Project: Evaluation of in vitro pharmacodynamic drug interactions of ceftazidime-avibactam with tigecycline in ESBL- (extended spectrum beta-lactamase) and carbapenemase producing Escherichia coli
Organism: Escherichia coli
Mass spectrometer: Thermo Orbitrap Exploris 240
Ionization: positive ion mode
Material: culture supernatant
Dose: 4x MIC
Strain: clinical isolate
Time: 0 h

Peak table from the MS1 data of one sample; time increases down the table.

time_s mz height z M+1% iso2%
97 171.113 1.1e6 - - -
97 373.197 9.2e5 - - -
97 86.060 8.1e5 - - -
98 280.165 1.7e6 - - -
99 603.359 2.5e6 1 28 -
99 515.343 2.5e6 - - -
99 106.050 1.4e6 - - -
99 170.117 1.2e6 - - -
99 381.163 1.0e6 - - -
99 397.137 8.2e5 - - -
99 341.170 7.4e5 - - -
99 494.811 5.9e5 - - -
99 257.149 6.7e6 1 10 -
99 271.165 5.5e6 - - -
99 358.233 3.2e6 - - -
99 243.170 3.2e6 - - -
99 329.207 2.7e6 - - -
99 416.239 2.2e6 - - -
99 501.328 1.9e6 - - -
99 359.217 1.7e6 - - -
99 169.097 9.6e5 - - -
99 297.181 7.1e5 - - -
99 501.292 6.4e5 - - -
100 552.339 5.1e6 - - -
100 345.202 3.9e6 - - -
100 315.191 3.8e6 - - -
100 420.249 2.4e6 - - -
100 402.239 1.7e6 - - -
100 363.191 1.5e6 - - -
100 442.255 1.1e6 - - -
100 285.181 9.6e5 - - -
100 589.379 8.6e5 - - -
100 430.255 7.1e5 - - -
100 456.270 6.8e5 - - -
101 360.192 7.7e6 1 21 -
101 197.128 6.2e6 - - -
101 344.218 6.1e6 1 16 -
101 225.123 5.8e6 - - -
101 334.176 5.7e6 - - -
101 324.192 5.5e6 - - -
101 291.134 5.5e6 - - -
101 123.055 4.5e6 - - -
101 343.187 3.9e6 - - -
101 618.313 3.6e6 - - -
101 261.090 3.5e6 - - -
101 414.260 3.0e6 1 22 -
101 598.344 3.0e6 - - -
101 457.265 2.9e6 - - -
101 330.202 2.5e6 - - -
101 326.171 2.5e6 - - -
101 400.244 2.4e6 - - -
101 377.171 2.3e6 - - -
101 305.149 2.2e6 - - -
101 370.197 2.2e6 - - -
101 208.097 2.1e6 - - -
101 293.149 2.0e6 - - -
101 338.207 2.0e6 - - -
101 347.196 2.0e6 - - -
101 379.186 2.0e6 - - -
101 349.176 1.9e6 - - -
101 137.107 1.8e6 - - -
101 288.192 1.8e6 - - -
101 312.192 1.8e6 - - -
101 402.223 1.8e6 - - -
101 372.213 1.8e6 - - -
101 172.097 1.7e6 - - -
101 277.155 1.7e6 - - -
101 313.176 1.7e6 - - -
101 157.097 1.7e6 - - -
101 329.170 1.6e6 - - -
101 365.170 1.6e6 - - -
101 371.229 1.5e6 - - -
101 556.333 1.5e6 - - -
101 570.349 1.5e6 1 49 -
101 596.365 1.5e6 - - -
101 411.260 1.4e6 - - -
101 404.218 1.3e6 - - -
101 296.197 1.2e6 - - -
101 323.160 1.2e6 - - -
101 325.176 1.2e6 - - -
101 337.176 1.2e6 - - -
101 372.192 1.1e6 - - -
101 351.191 1.1e6 - - -
101 212.092 1.1e6 - - -
101 308.160 9.9e5 - - -
101 406.233 9.1e5 - - -
101 385.245 9.0e5 - - -
101 197.092 8.9e5 - - -
101 279.134 8.8e5 - - -
101 686.398 8.6e5 - - -
101 182.081 8.6e5 - - -
101 478.255 8.5e5 - - -
101 283.165 8.3e5 - - -
101 311.160 8.3e5 - - -
101 464.239 8.1e5 - - -
101 249.123 8.1e5 - - -
101 298.176 7.8e5 - - -
101 412.244 7.6e5 - - -
101 378.202 7.5e5 - - -
101 535.312 6.7e5 - - -
101 129.102 6.7e5 - - -
101 84.043 6.7e5 - - -
101 365.207 6.5e5 - - -
101 453.271 6.4e5 - - -
101 317.149 6.0e5 - - -
101 317.170 6.0e5 - - -
101 347.181 5.9e5 - - -
102 247.111 5.8e6 - - -
102 484.265 5.6e6 - - -
102 620.365 5.0e6 1 34 -
102 328.187 4.8e6 1 18 -
102 390.202 3.9e6 - - -
102 211.108 3.8e6 - - -
102 183.113 3.3e6 - - -
102 424.244 3.3e6 - - -
102 229.118 2.9e6 - - -
102 468.234 2.8e6 - - -
102 201.123 2.7e6 - - -
102 572.365 2.6e6 1 28 -
102 438.260 2.5e6 - - -
102 600.396 2.3e6 1 32 -
102 455.323 2.3e6 - - -
102 669.418 2.1e6 1 29 -
102 685.449 2.0e6 - - -
102 782.501 1.9e6 - - -
102 60.044 1.8e6 - - -
102 413.239 1.7e6 - - -
102 699.464 1.7e6 - - -
102 408.213 1.7e6 - - -
102 364.184 1.5e6 - - -
102 215.175 1.4e6 - - -
102 346.176 1.4e6 - - -
102 228.134 1.3e6 - - -
102 235.108 1.2e6 - - -
102 187.108 1.2e6 - - -
102 337.223 1.2e6 - - -
102 367.186 1.1e6 - - -
102 618.351 1.0e6 - - -
102 592.345 9.4e5 - - -
102 657.418 9.2e5 - - -
102 231.113 8.8e5 - - -
102 219.149 8.5e5 - - -
102 233.095 7.1e5 - - -
102 254.150 7.0e5 - - -
102 634.380 6.2e5 - - -
103 412.223 7.0e6 - - -
103 210.135 5.5e6 - - -
103 443.323 2.0e6 - - -
103 276.134 1.8e6 - - -
103 126.055 1.8e6 - - -
103 552.375 1.7e6 - - -
103 130.050 1.6e6 - - -
103 482.297 1.4e6 - - -
103 523.258 1.3e6 - - -
103 189.102 9.0e5 - - -
104 185.092 7.1e6 1 9 -
104 227.103 5.0e6 1 11 -
104 303.155 1.3e6 - - -
104 171.149 1.3e6 - - -
104 169.133 1.1e6 - - -
105 406.197 5.2e6 1 18 -
105 382.140 3.9e6 1 21 -
105 209.092 2.9e6 1 18 -
105 768.522 1.8e6 - - -
105 195.113 1.5e6 - - -
105 330.238 1.4e6 - - -
105 784.554 1.4e6 1 56 -
105 245.192 1.4e6 - - -
105 245.177 1.3e6 - - -
105 650.375 1.1e6 1 45 -
105 330.229 8.1e5 - - -
105 573.349 6.4e5 - - -
106 459.260 1.5e6 - - -
106 560.401 1.4e6 - - -
106 364.129 1.1e6 - - -
106 247.190 7.7e5 - - -
106 626.318 7.2e5 - - -
106 226.119 6.5e5 - - -
106 469.228 6.3e5 - - -
107 220.118 1.6e6 - - -
107 120.081 1.4e6 - - -
107 881.606 9.0e5 1 53 -
107 129.066 8.8e5 - - -
107 156.113 6.4e5 - - -
108 629.375 2.6e6 1 34 -
108 369.165 1.6e6 1 22 -
108 245.194 1.5e6 - - -
108 247.193 1.2e6 - - -
108 615.359 9.9e5 1 29 -
108 351.155 9.8e5 - - -
108 756.522 8.9e5 1 55 -
108 175.108 8.8e5 - - -
109 192.102 1.5e6 - - -
109 158.081 1.1e6 - - -
109 176.092 9.9e5 - - -
110 360.159 5.4e6 1 17 -
110 272.160 3.1e6 - - -
110 604.337 2.3e6 1 31 -
110 227.081 2.3e6 - - -
110 663.358 1.0e6 1 47 -
